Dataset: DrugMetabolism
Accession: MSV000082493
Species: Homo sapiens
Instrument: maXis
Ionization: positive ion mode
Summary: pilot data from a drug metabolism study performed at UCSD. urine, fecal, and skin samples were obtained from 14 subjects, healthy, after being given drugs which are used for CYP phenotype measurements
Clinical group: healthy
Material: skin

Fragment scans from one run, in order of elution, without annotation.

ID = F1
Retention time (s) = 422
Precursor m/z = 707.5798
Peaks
87.041;7
99.077;8
101.094;6
115.071;16
115.109;22
117.088;25
119.098;5
137.102;10
157.122;6
159.124;5
173.150;21
175.130;22
200.126;5
233.175;17
234.193;7
365.137;58
366.132;11
367.278;5
447.293;5
621.427;5
704.483;6
707.587;100

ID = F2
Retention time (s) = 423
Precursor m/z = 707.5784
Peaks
101.091;6
115.073;5
115.109;7
117.089;17
137.103;7
173.150;10
174.140;3
175.131;17
177.112;4
216.165;3
233.173;7
292.231;3
298.157;3
365.136;63
366.143;10
367.266;3
412.820;3
467.318;3
505.347;4
554.845;4
680.457;3
707.579;100

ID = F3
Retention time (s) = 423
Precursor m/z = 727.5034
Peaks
115.111;8
133.083;7
173.150;7
309.275;17
309.302;9
318.180;7
319.672;7
441.202;8
552.340;8
608.382;8
663.462;7
664.435;10
665.468;7
685.434;8
723.847;7
724.817;10
725.042;7
725.495;30
725.528;27
725.588;54
725.822;18
727.506;100

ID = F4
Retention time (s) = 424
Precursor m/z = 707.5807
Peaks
108.084;6
115.072;5
115.111;4
117.088;15
118.093;4
173.151;8
174.152;3
175.131;10
186.125;4
233.174;10
262.191;4
271.190;4
291.218;7
365.137;54
366.140;13
367.151;4
467.309;4
563.368;5
574.386;4
705.520;3
705.574;4
707.582;100

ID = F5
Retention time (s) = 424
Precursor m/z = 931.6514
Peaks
95.076;8
175.139;13
180.107;6
221.112;5
264.122;5
269.001;5
285.034;6
292.121;5
306.085;6
329.053;5
429.288;5
505.363;6
509.030;5
573.367;7
601.526;7
603.404;5
677.474;5
716.454;6
928.144;10
929.158;8
929.663;8
931.646;100

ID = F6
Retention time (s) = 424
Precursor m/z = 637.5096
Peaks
101.066;40
111.118;33
117.089;35
153.002;27
157.117;34
175.136;32
183.111;24
217.109;24
238.113;23
279.861;23
290.152;24
296.152;29
319.231;27
337.102;54
389.256;26
423.364;100
424.365;50
425.406;27
592.867;35
617.537;26
619.570;29
634.416;46

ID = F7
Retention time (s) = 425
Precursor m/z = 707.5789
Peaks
99.077;3
108.083;5
115.069;4
115.116;4
117.087;5
173.146;7
175.134;7
176.137;3
186.140;4
233.175;6
234.179;2
283.269;4
291.227;3
292.224;3
337.108;3
349.259;3
365.136;39
366.139;6
525.362;3
704.829;2
705.504;3
707.578;100

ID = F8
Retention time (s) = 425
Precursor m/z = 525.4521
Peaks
113.053;8
123.079;11
131.070;11
135.114;12
163.045;9
163.072;6
178.986;5
181.104;5
213.091;5
224.993;5
271.077;5
283.166;7
298.262;5
300.199;5
334.030;6
339.326;6
341.052;6
447.025;6
465.381;6
522.604;30
523.605;10
525.447;100

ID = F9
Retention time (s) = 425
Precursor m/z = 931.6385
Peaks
126.068;6
175.139;11
200.009;7
233.175;8
270.705;6
293.214;6
301.201;5
302.212;12
317.070;6
357.197;7
388.247;6
389.276;7
511.297;5
544.364;7
650.967;5
795.539;13
928.720;6
929.165;13
929.308;5
929.679;18
929.947;8
931.643;100

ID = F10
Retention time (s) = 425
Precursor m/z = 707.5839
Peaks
79.056;3
99.077;4
108.083;7
115.110;3
117.086;5
127.070;3
137.103;7
157.119;3
173.151;5
175.133;11
233.180;4
234.173;3
247.827;3
255.230;5
290.196;3
312.297;4
365.138;56
366.141;16
421.222;3
454.423;3
467.324;3
707.579;100

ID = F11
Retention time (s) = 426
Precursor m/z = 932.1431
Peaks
197.233;5
206.141;5
233.181;4
250.047;5
261.225;5
262.213;4
383.262;4
447.291;4
503.327;6
534.256;6
563.381;4
621.415;5
678.041;4
737.508;7
757.022;4
795.545;8
797.045;5
911.669;5
929.173;13
929.659;10
930.152;11
932.143;100

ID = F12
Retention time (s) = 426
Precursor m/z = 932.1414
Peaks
153.046;3
200.128;3
215.143;3
232.105;4
233.175;3
505.336;4
505.364;4
563.366;3
757.029;3
793.508;3
795.549;3
886.522;3
909.786;3
921.668;4
923.549;3
928.182;3
929.171;10
929.653;11
930.159;7
930.521;3
930.633;23
932.147;100

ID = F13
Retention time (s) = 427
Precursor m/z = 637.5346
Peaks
107.089;4
117.088;6
138.984;4
147.076;3
149.122;3
166.126;4
171.115;3
195.800;4
211.038;3
217.106;4
309.282;7
323.155;3
325.150;3
337.103;6
338.109;4
446.241;3
575.410;3
595.429;3
597.214;3
634.461;4
635.478;3
637.539;100

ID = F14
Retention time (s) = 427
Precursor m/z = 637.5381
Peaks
165.003;3
178.172;4
186.136;4
251.075;3
287.276;4
291.219;3
294.990;3
298.265;4
309.230;3
320.198;4
328.753;4
337.112;5
338.112;3
342.065;3
343.302;4
412.355;3
531.888;4
559.410;4
574.527;3
634.408;4
635.482;6
637.538;100

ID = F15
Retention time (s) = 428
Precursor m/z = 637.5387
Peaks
79.060;3
87.044;5
116.079;2
137.121;2
149.094;2
151.037;4
151.981;3
181.014;3
195.167;3
227.197;3
236.239;2
279.199;2
324.242;2
337.105;3
369.242;2
385.187;4
490.044;3
621.412;2
634.067;3
634.488;4
635.544;5
637.537;100

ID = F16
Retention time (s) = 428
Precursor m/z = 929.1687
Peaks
87.037;25
101.093;39
157.100;26
177.119;25
299.060;30
350.732;26
385.780;29
389.252;35
447.114;34
447.300;61
502.864;26
505.332;47
506.342;36
535.887;27
621.420;32
622.410;27
679.445;30
679.486;27
738.516;49
795.554;35
911.625;54
929.166;100

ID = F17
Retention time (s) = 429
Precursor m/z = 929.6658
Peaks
99.078;34
117.087;29
186.121;20
187.125;17
215.143;29
270.700;16
273.172;17
357.076;17
373.088;17
505.355;22
563.379;30
621.406;20
679.472;22
737.472;17
793.536;18
795.532;32
853.582;28
896.400;20
911.612;20
912.664;16
928.149;17
929.672;100

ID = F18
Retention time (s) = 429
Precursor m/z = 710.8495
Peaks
108.093;4
117.088;18
137.101;7
166.126;10
174.140;4
195.796;5
215.125;5
224.170;5
262.194;5
273.182;6
337.103;6
365.138;36
366.139;11
456.320;5
672.257;4
707.147;7
707.470;9
707.584;100
707.664;6
708.517;8
708.587;62

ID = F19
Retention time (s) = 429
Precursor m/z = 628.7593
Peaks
108.087;12
117.095;13
153.162;10
168.050;14
173.072;11
175.131;14
177.126;14
207.020;13
213.782;11
229.038;15
233.176;16
247.825;16
262.132;11
290.159;11
313.202;12
337.101;13
356.086;11
386.217;17
487.413;12
503.323;11
625.506;24
628.763;100

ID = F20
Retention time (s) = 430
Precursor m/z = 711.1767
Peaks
87.059;8
101.092;9
108.083;7
166.127;12
175.143;7
176.131;7
186.134;6
215.145;15
233.161;6
233.191;7
291.217;7
302.200;7
365.138;46
366.137;16
366.168;7
367.145;6
371.247;7
680.461;7
707.579;100
708.581;55
709.497;7
709.592;19

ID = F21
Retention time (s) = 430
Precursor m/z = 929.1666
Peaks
157.121;25
215.145;35
233.171;21
234.176;19
235.165;33
244.161;24
331.232;42
389.254;25
389.777;31
487.331;19
505.337;27
506.337;19
679.450;53
738.509;18
795.552;33
796.568;25
853.571;24
911.617;25
920.659;25
926.656;19
927.183;26
929.166;100

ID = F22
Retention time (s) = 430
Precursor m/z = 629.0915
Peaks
137.104;8
175.072;8
213.122;7
215.086;7
247.830;7
262.135;7
267.180;7
283.260;11
284.267;7
290.157;10
305.869;10
329.155;8
351.230;7
371.263;7
405.039;8
409.266;10
505.331;10
512.765;7
537.324;7
622.106;8
626.024;9
629.097;100

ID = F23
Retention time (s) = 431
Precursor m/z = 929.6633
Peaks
175.130;9
186.127;8
233.175;17
244.163;7
291.710;7
331.208;7
389.254;10
418.299;8
421.950;7
447.301;11
505.334;10
563.395;11
564.387;11
621.402;16
702.285;10
737.504;9
795.557;11
926.701;11
927.182;23
927.693;10
928.159;10
929.668;100

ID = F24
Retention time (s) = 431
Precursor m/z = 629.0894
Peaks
83.081;7
117.092;7
155.078;7
175.065;6
175.091;8
175.131;13
176.136;6
186.123;8
203.087;10
205.009;6
252.151;8
267.181;8
273.184;7
290.150;6
328.680;6
415.731;6
563.380;10
592.845;8
621.409;7
626.048;8
626.498;8
629.095;100

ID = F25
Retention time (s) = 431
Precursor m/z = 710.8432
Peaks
115.071;8
117.088;9
118.093;7
137.109;17
157.104;5
166.123;9
175.132;29
186.123;10
195.144;18
195.807;5
206.136;6
273.186;10
291.220;6
294.276;7
365.137;63
366.142;22
389.259;9
449.172;6
679.464;8
707.492;7
707.580;100
708.581;41

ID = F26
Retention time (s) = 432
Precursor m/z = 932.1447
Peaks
117.089;2
175.125;2
206.139;3
244.170;2
273.187;3
302.211;2
389.240;2
505.327;4
563.381;2
621.421;3
679.470;3
680.471;2
737.505;4
739.506;2
795.523;3
797.544;2
920.654;2
928.695;2
929.167;17
929.669;16
930.172;9
932.144;100

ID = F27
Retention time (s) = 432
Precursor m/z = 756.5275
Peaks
121.100;5
165.058;7
197.084;5
245.124;7
289.238;7
301.211;7
355.161;7
396.103;6
410.351;7
417.283;7
445.240;11
493.231;6
520.337;7
641.434;5
752.592;10
753.477;9
753.572;7
754.069;18
754.418;5
754.507;9
754.559;9
756.527;100

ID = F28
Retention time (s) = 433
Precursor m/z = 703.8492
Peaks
108.083;14
115.073;23
115.962;10
117.087;36
118.092;12
157.123;19
160.139;10
168.985;10
175.133;100
187.127;10
204.151;10
215.167;12
217.104;10
224.171;14
231.012;10
233.176;21
309.279;49
310.278;15
365.133;95
366.145;11
407.306;12
702.142;15

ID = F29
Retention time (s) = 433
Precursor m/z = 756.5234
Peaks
117.087;8
155.176;4
195.096;5
211.134;5
231.194;8
255.210;5
272.699;5
281.256;5
320.677;6
371.244;6
413.181;5
429.338;5
445.233;8
572.407;5
617.452;4
668.109;4
738.130;4
752.596;5
753.602;18
754.049;12
754.558;10
756.527;100

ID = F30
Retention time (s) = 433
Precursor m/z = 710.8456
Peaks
81.067;12
108.085;37
115.073;38
117.089;17
155.031;12
157.120;14
166.129;29
175.132;47
186.126;25
195.146;29
215.151;29
232.847;14
233.177;29
309.226;14
317.889;12
365.134;74
366.141;28
367.147;14
456.843;12
563.372;23
707.584;100
708.588;42

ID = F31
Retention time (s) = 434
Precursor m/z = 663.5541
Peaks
135.109;3
166.126;4
222.116;3
238.888;4
247.826;3
271.228;3
280.265;12
284.266;6
286.263;3
298.061;4
311.290;4
383.139;6
388.270;3
439.215;4
495.268;5
551.313;10
551.362;3
605.585;4
607.220;3
607.384;8
608.384;11
663.556;100

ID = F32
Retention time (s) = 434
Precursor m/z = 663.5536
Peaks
141.092;3
151.080;3
217.187;3
263.242;5
280.259;4
283.247;3
287.042;4
309.281;3
326.201;3
365.134;6
397.214;3
441.216;5
446.290;5
495.233;4
495.272;6
546.867;4
551.329;12
607.381;11
608.395;6
612.424;4
644.095;3
663.553;100

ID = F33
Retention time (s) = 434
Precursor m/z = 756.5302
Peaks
115.108;13
163.144;6
173.154;7
175.142;4
212.908;5
214.156;10
215.130;4
235.169;4
268.090;5
300.288;4
337.103;4
359.274;7
383.193;5
650.975;4
667.770;5
752.591;6
752.874;5
753.510;5
753.615;8
754.050;15
754.548;15
756.525;100

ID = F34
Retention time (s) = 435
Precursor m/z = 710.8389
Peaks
108.082;32
115.073;17
117.087;38
137.103;35
157.122;19
166.127;46
175.133;37
186.123;15
195.149;30
195.804;18
215.149;36
233.173;16
253.851;16
273.189;18
317.896;12
365.136;100
366.141;25
563.369;13
679.453;16
707.484;13
707.576;59
708.582;43

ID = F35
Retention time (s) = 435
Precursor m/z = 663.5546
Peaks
131.071;4
135.961;3
157.089;3
182.121;3
267.241;3
280.260;5
284.254;3
309.280;4
311.288;4
366.134;5
439.205;5
495.270;13
551.330;8
552.342;9
607.395;8
608.383;6
608.406;5
645.405;3
646.617;4
651.660;3
661.299;4
663.553;100

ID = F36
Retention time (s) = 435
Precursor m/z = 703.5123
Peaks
79.058;11
99.076;32
101.094;30
108.081;43
115.072;28
117.086;73
137.103;34
157.120;23
166.126;19
173.117;9
175.131;100
175.157;12
204.150;29
218.043;11
233.179;15
309.278;36
342.724;10
365.136;64
366.138;18
367.272;10
483.361;12
484.346;12

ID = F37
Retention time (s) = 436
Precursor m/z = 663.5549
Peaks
128.152;4
191.084;3
219.156;3
249.252;3
255.237;3
280.260;5
358.718;3
427.393;3
439.210;4
440.219;3
495.258;7
496.271;3
551.329;11
552.340;3
561.452;3
607.385;14
607.458;4
625.459;3
626.169;3
660.955;3
661.501;4
663.554;100

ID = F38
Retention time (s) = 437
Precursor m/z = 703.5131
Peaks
87.042;11
99.075;14
101.094;11
108.083;51
115.071;25
117.089;100
137.104;24
146.115;11
157.121;19
166.122;14
175.133;47
195.150;15
233.174;59
248.096;8
263.196;8
291.221;14
309.277;19
349.256;8
365.135;55
407.306;8
425.303;15
643.365;9

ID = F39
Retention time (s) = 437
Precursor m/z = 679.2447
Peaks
283.259;7
337.107;35
338.110;12
365.137;100
366.140;28
367.143;5
663.457;5

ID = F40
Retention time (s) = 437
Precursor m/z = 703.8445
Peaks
99.076;20
108.082;46
115.074;33
117.088;85
118.095;17
137.103;16
157.122;9
166.127;21
175.131;90
195.150;20
231.157;11
233.174;53
291.215;31
292.216;12
309.229;20
309.275;16
365.138;100
366.135;12
367.272;12
425.311;10
548.270;10
641.587;12

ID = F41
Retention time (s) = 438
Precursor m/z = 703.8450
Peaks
87.039;15
99.079;19
101.091;16
108.082;59
115.069;38
117.088;100
137.107;27
146.113;11
157.121;28
159.136;14
166.125;46
175.131;83
195.150;17
204.157;11
231.165;19
233.175;46
262.196;10
291.220;22
309.283;31
365.137;81
367.267;11
599.433;15

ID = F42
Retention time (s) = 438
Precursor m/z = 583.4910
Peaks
117.955;7
171.064;7
174.126;10
182.081;7
195.098;7
215.140;7
233.032;7
235.102;9
253.109;8
267.227;8
275.086;7
337.102;18
345.126;8
505.543;8
552.364;7
558.013;32
559.016;12
562.282;7
581.369;13
581.475;23
581.528;7
583.488;100

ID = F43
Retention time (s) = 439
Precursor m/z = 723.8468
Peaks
108.078;15
115.077;15
117.088;21
175.135;36
203.096;15
214.767;15
233.180;13
299.156;14
329.192;14
348.196;14
363.912;14
380.270;18
387.813;15
495.258;35
496.321;22
551.328;29
581.483;14
607.383;13
608.399;26
611.911;15
663.455;100
664.466;23

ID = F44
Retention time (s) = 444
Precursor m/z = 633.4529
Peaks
81.027;24
99.077;23
108.082;100
115.074;26
117.089;62
137.103;61
166.127;46
175.131;52
177.118;22
186.124;41
195.146;20
195.803;29
196.141;23
206.137;27
215.147;49
224.170;29
233.176;53
244.170;30
273.189;30
389.258;18
447.296;36
621.423;19

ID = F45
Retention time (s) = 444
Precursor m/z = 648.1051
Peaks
117.090;5
175.130;8
234.190;4
236.960;5
309.162;5
337.105;100
338.108;10
505.327;5
648.104;41

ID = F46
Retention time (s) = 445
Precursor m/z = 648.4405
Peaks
115.075;8
175.089;5
244.171;4
337.105;100
338.108;18
505.321;4
505.350;5
648.439;80

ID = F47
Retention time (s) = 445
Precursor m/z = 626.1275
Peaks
108.082;4
117.088;6
175.131;5
622.029;11
623.031;100
624.034;26

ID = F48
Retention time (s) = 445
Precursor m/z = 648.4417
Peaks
273.191;4
337.104;100
338.111;13
389.253;4
648.439;62

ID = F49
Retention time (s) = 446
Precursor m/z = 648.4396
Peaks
99.075;9
108.082;6
262.197;5
291.214;5
337.104;96
338.113;12
438.289;4
563.368;6
620.363;4
648.441;100

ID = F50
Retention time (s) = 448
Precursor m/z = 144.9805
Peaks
121.964;100
131.960;14
144.980;31

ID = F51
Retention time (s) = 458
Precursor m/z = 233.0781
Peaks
106.047;5
115.952;5
144.941;4
148.987;4
149.932;5
151.938;9
163.974;5
164.989;6
169.007;6
170.945;4
185.927;5
189.987;7
191.917;4
191.966;10
192.978;17
194.932;5
209.068;4
217.909;5
224.072;7
226.948;4
227.964;4
233.078;100
